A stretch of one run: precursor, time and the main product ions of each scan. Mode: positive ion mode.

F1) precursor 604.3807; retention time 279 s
# m (5 to 30%)
102.0704, 177.1171, 146.0966, 80.0571, 155.1039, 197.0837, 180.1049, 124.0853
# s (over 30%)
133.0892, 89.0628

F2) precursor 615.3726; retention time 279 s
# m (5 to 30%)
490.2429, 366.1599, 177.1176, 89.0626, 144.0807, 313.1599, 325.1647
# s (over 30%)
365.1568, 613.3138, 133.0902

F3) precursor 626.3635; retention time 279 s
# w (up to 5%)
479.0051
# m (5 to 30%)
624.0481, 133.0895, 89.0624, 541.0231, 124.0840, 177.1172, 102.0707
# s (over 30%)
623.0469, 626.3628

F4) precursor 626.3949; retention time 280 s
# w (up to 5%)
177.1177, 559.0350, 479.0036, 540.0214, 622.0435
# m (5 to 30%)
624.0511, 133.0899, 541.0236, 89.0623
# s (over 30%)
623.0480

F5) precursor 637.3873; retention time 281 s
# m (5 to 30%)
180.1076, 166.0952, 343.1765, 387.1417, 635.3130, 221.1432
# s (over 30%)
133.0895, 89.0624, 177.1171, 144.0804

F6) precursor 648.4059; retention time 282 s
# m (5 to 30%)
124.0835, 327.1780, 180.1072, 155.1035, 146.0984, 87.0459
# s (over 30%)
133.0891, 89.0625, 177.1171, 102.0706

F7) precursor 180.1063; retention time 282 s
# w (up to 5%)
134.1001, 123.0843
# m (5 to 30%)
180.1061, 106.0687, 107.0753, 162.0953, 122.0947
# s (over 30%)
120.0839, 121.0914

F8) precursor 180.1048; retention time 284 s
# w (up to 5%)
122.0908, 135.0839
# m (5 to 30%)
107.0743, 162.0926, 134.0990, 123.0823
# s (over 30%)
120.0828, 121.0901, 180.1042, 106.0664

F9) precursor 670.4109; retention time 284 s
# m (5 to 30%)
124.0826, 102.0692, 155.1013, 146.0949, 87.0460, 80.0575, 131.0737
# s (over 30%)
133.0876, 89.0613, 177.1146

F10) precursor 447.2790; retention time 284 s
# w (up to 5%)
432.3445, 273.2257, 161.1349
# m (5 to 30%)
431.3408, 128.0730
# s (over 30%)
430.3379

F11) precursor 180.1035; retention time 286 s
# w (up to 5%)
91.0553, 123.0814, 134.0990
# m (5 to 30%)
180.1039, 106.0663, 107.0732, 162.0931, 122.0934
# s (over 30%)
120.0820, 121.0895

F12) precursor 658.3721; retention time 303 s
# m (5 to 30%)
124.0776, 166.0865, 102.0657, 221.1329, 146.0904, 155.0961
# s (over 30%)
133.0828, 89.0577, 177.1082, 144.0733

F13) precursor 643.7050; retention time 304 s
# m (5 to 30%)
124.0767, 166.0857, 102.0661, 146.0900, 144.0735, 221.1366, 188.0975
# s (over 30%)
133.0827, 89.0575, 177.1087

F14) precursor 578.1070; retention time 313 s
# m (5 to 30%)
73.0300, 80.0561, 87.0461, 146.0953, 131.0721
# s (over 30%)
133.0878, 89.0615, 102.0693, 177.1150, 124.0821

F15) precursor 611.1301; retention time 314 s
# m (5 to 30%)
80.0563, 73.0304, 87.0462, 146.0968, 166.0922
# s (over 30%)
133.0885, 89.0617, 177.1154, 102.0697, 124.0830

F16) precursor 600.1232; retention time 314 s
# m (5 to 30%)
73.0303, 80.0567, 146.0961, 87.0464, 117.0928
# s (over 30%)
133.0886, 89.0619, 177.1150, 102.0695, 124.0831

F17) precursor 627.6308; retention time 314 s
# m (5 to 30%)
144.0797, 166.0937, 80.0565, 221.1424, 146.0964
# s (over 30%)
133.0886, 89.0619, 177.1154, 124.0830, 102.0698

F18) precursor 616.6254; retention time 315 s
# m (5 to 30%)
124.0837, 102.0700, 146.0962, 477.9980, 73.0303
# s (over 30%)
133.0884, 89.0615, 177.1152, 540.0149, 144.0794

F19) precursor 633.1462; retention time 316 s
# m (5 to 30%)
73.0309, 146.0971, 80.0565, 87.0465, 144.0802
# s (over 30%)
133.0889, 89.0621, 177.1161, 102.0701, 124.0835

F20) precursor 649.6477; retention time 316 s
# m (5 to 30%)
144.0806, 102.0700, 166.0934, 221.1432, 146.0975, 73.0309
# s (over 30%)
133.0892, 89.0621, 177.1164, 124.0836

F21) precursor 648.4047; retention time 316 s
# m (5 to 30%)
102.0700, 144.0804, 146.0970, 166.0943, 87.0465, 221.1435
# s (over 30%)
133.0889, 89.0620, 177.1159, 124.0832

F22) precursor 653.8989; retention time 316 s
# m (5 to 30%)
146.0971, 73.0307, 144.0803, 87.0467, 80.0566
# s (over 30%)
133.0888, 89.0620, 177.1161, 124.0836, 102.0703

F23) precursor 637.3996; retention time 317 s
# m (5 to 30%)
146.0966, 144.0798, 166.0930, 80.0573, 303.1754
# s (over 30%)
133.0891, 89.0620, 177.1157, 124.0834, 102.0700

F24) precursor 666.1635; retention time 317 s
# m (5 to 30%)
146.0967, 87.0462, 144.0799, 73.0305, 80.0564
# s (over 30%)
133.0886, 89.0618, 177.1158, 102.0698, 124.0833

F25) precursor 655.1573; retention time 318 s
# m (5 to 30%)
146.0968, 80.0565, 144.0797, 73.0306, 155.1020
# s (over 30%)
133.0889, 89.0618, 177.1155, 102.0699, 124.0834

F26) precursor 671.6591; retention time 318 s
# m (5 to 30%)
102.0696, 144.0800, 166.0931, 146.0974, 221.1428, 303.1770
# s (over 30%)
133.0886, 89.0618, 177.1152, 124.0829

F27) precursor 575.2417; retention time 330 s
# m (5 to 30%)
441.2163, 292.1433, 250.0972, 380.1574, 422.2029, 466.1921, 276.1122, 133.0833, 89.0582
# s (over 30%)
440.2132

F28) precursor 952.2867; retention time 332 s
# m (5 to 30%)
124.0764, 146.0886, 102.0643, 221.1300, 87.0412, 155.0935, 117.0868
# s (over 30%)
133.0811, 89.0568, 177.1056

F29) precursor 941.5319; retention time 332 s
# m (5 to 30%)
146.0885, 102.0641, 221.1297, 155.0932, 87.0414, 131.0657
# s (over 30%)
133.0811, 177.1057, 89.0570, 124.0761

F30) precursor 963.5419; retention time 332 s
# m (5 to 30%)
124.0761, 146.0884, 102.0641, 87.0412, 221.1299, 155.0930, 168.1009
# s (over 30%)
133.0811, 177.1055, 89.0569

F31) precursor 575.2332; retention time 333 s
# m (5 to 30%)
73.0263, 146.0883, 80.0520, 440.2068, 87.0413
# s (over 30%)
133.0811, 89.0568, 102.0641, 124.0763, 177.1056

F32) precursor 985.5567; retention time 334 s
# m (5 to 30%)
124.0762, 102.0643, 146.0885, 221.1300, 87.0414, 155.0937, 168.1007
# s (over 30%)
133.0813, 177.1057, 89.0569

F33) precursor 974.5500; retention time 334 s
# m (5 to 30%)
124.0762, 102.0643, 146.0883, 87.0416, 221.1303, 168.1006, 155.0933
# s (over 30%)
133.0811, 177.1057, 89.0569

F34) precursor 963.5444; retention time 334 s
# m (5 to 30%)
124.0764, 102.0644, 146.0882, 155.0931, 221.1300, 87.0408, 131.0658
# s (over 30%)
133.0812, 177.1057, 89.0570

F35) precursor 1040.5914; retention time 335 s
# m (5 to 30%)
124.0767, 102.0646, 146.0893, 221.1309, 87.0415, 168.1014, 131.0663
# s (over 30%)
133.0817, 89.0573, 177.1065

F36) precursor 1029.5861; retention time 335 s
# m (5 to 30%)
124.0769, 146.0892, 102.0647, 221.1310, 87.0419, 155.0936, 168.1016
# s (over 30%)
133.0817, 177.1066, 89.0573

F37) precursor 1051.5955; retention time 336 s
# m (5 to 30%)
124.0770, 146.0889, 102.0645, 221.1309, 87.0414, 168.1015, 175.0904
# s (over 30%)
133.0817, 177.1064, 89.0572

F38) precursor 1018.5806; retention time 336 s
# m (5 to 30%)
124.0768, 146.0892, 102.0644, 221.1308, 155.0946, 87.0421, 117.0873
# s (over 30%)
133.0817, 177.1064, 89.0573

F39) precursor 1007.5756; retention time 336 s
# m (5 to 30%)
146.0892, 87.0417, 102.0640, 221.1308, 131.0654, 168.1011
# s (over 30%)
133.0817, 177.1065, 89.0570, 124.0767

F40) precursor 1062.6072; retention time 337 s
# m (5 to 30%)
124.0774, 146.0895, 102.0648, 87.0420, 221.1323, 155.0941, 144.0730
# s (over 30%)
133.0821, 177.1073, 89.0575

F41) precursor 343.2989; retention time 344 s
# w (up to 5%)
97.0674, 121.1052, 121.0655
# m (5 to 30%)
241.2374, 123.0826, 95.0882, 109.0656, 137.0968, 183.1772
# s (over 30%)
240.2356

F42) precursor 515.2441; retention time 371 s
# w (up to 5%)
346.1218, 108.0442
# m (5 to 30%)
381.2029, 320.1443, 339.1586, 407.1843, 238.1023
# s (over 30%)
380.2005, 338.1541, 406.1795

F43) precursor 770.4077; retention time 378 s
# m (5 to 30%)
482.2603, 302.1569, 645.3190, 358.1859, 123.0419, 180.1011, 303.1696
# s (over 30%)
301.1543, 480.2487, 357.1780

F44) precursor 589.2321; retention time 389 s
# m (5 to 30%)
123.0415, 329.1548, 296.1444, 465.2012
# s (over 30%)
589.2306, 185.0763, 459.1723, 213.0694, 323.1375, 214.0852

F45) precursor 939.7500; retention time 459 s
# w (up to 5%)
340.2234
# m (5 to 30%)
357.2310, 339.2190, 641.4918, 375.2421, 358.2333
# s (over 30%)
639.4844, 640.4874

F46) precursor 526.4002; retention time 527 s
# m (5 to 30%)
209.0795, 267.1188, 123.0421, 123.0800, 281.1330, 137.0567, 237.1091, 193.0840, 163.0720
# s (over 30%)
142.0263

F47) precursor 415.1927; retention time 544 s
# m (5 to 30%)
123.0800, 147.1168, 209.0780, 191.1065, 274.2244, 256.2121
# s (over 30%)
151.0751, 273.2207, 255.2105, 161.1322

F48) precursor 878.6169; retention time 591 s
# m (5 to 30%)
537.5082, 123.0794, 97.0651, 197.0785, 195.0978
# s (over 30%)
264.2694, 536.5049, 518.4920, 181.0819, 209.0780

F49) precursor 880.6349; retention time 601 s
# w (up to 5%)
558.5380
# m (5 to 30%)
557.5325, 284.2960, 540.5231, 272.2575, 123.0418, 266.2862
# s (over 30%)
538.5192, 556.5287, 539.5224

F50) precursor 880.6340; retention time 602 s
# m (5 to 30%)
557.5315, 284.2960, 123.0426, 255.1205, 197.0785, 540.5238, 181.0837
# s (over 30%)
538.5188, 556.5270, 539.5240

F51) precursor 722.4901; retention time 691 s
# m (5 to 30%)
664.4563, 496.2696, 439.2036, 685.4324
# s (over 30%)
551.3284, 495.2659, 607.3904, 663.4520, 552.3315, 608.3940

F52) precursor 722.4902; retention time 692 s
# m (5 to 30%)
664.4556, 439.2036, 685.4333
# s (over 30%)
551.3279, 495.2664, 607.3905, 663.4532, 552.3309, 608.3934, 496.2696

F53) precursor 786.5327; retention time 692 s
# m (5 to 30%)
495.2668, 608.3922, 664.4572, 552.3299, 496.2695, 125.0910
# s (over 30%)
124.0871, 607.3905, 551.3285, 663.4536

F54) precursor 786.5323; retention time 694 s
# m (5 to 30%)
495.2664, 552.3314, 608.3962, 664.4560, 496.2718, 125.0898
# s (over 30%)
124.0875, 607.3910, 551.3279, 663.4518

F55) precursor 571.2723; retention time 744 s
# s (over 30%)
123.0417, 329.1586, 255.1214, 197.0785, 209.0779, 181.0840, 313.1618, 137.0574, 325.1608, 195.0988

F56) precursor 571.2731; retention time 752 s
# s (over 30%)
329.1581, 181.0844, 123.0416, 209.0798, 255.1218, 137.0580, 313.1611, 197.0782, 183.0635, 311.1454

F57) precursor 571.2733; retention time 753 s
# s (over 30%)
123.0419, 329.1559, 181.0843, 209.0800, 195.0997, 197.0792, 255.1189, 313.1637, 295.1506, 267.1206

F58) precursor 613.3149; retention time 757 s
# s (over 30%)
329.1581, 209.0781, 181.0825, 313.1630, 123.0417, 311.1480, 137.0583, 255.1211, 341.1601, 197.0802

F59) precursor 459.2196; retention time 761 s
# m (5 to 30%)
209.0795, 195.0986
# s (over 30%)
123.0425, 255.1204, 197.0782, 181.0835, 269.1370, 183.0640, 137.0567, 325.1627

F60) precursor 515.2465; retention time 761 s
# s (over 30%)
123.0420, 181.0835, 255.1224, 197.0785, 209.0775, 267.1212, 237.1100, 195.0992, 183.0625, 137.0586

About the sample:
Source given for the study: Homo sapiens
Acquired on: maXis
Study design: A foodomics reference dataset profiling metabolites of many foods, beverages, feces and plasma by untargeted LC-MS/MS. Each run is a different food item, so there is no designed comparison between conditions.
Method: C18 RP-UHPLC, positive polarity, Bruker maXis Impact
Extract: ethanol
Title: CIAO C18-LC-MS/MS Positive Polarity
Repository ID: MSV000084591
